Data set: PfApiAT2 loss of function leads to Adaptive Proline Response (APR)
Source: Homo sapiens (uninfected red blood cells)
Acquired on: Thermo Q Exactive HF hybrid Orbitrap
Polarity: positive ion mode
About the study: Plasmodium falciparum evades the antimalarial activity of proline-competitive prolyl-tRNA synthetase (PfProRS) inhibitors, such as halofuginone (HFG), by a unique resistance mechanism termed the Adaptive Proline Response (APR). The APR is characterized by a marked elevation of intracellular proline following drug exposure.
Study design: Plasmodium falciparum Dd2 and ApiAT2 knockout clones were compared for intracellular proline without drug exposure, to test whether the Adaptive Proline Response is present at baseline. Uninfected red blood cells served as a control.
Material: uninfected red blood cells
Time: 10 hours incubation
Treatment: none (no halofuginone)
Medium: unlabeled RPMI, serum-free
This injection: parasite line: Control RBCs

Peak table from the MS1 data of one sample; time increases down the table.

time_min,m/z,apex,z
2.08,319.128,2.1e5,-
2.08,73.065,2.1e5,-
2.08,164.863,2.1e5,-
2.09,118.065,1.1e6,-
2.09,520.509,4.7e5,1
2.09,550.629,3.7e5,1
2.09,214.099,2.8e5,-
2.10,230.140,1.3e6,-
2.10,186.213,4.3e5,-
2.10,214.079,3.4e5,-
2.11,214.081,2.7e5,-
2.11,334.293,2.3e5,-
2.11,285.334,2.1e5,-
2.11,760.583,2.3e5,-
2.13,215.089,2.6e5,-
2.14,263.069,2.4e5,-
2.14,202.038,2.1e5,-
2.14,227.033,2.6e5,-
2.14,244.081,4.3e5,-
2.14,80.948,3.7e5,-
2.14,616.175,3.0e5,1
2.14,165.087,2.4e5,-
2.15,157.044,4.0e5,-
2.16,363.237,3.5e5,-
2.16,200.049,3.5e5,-
2.16,214.100,2.6e5,-
2.16,140.070,2.6e5,-
2.16,128.046,2.5e5,-
2.16,122.081,2.4e5,-
2.17,127.075,2.1e5,-
2.17,130.159,1.8e6,-
2.17,174.051,1.2e6,1
2.17,284.331,1.1e6,-
2.17,338.050,5.7e5,-
2.17,170.117,4.8e5,-
2.17,340.047,3.7e5,-
2.17,446.053,3.5e5,-
2.17,336.052,3.3e5,-
2.17,187.218,2.9e5,-
2.17,166.097,2.9e5,-
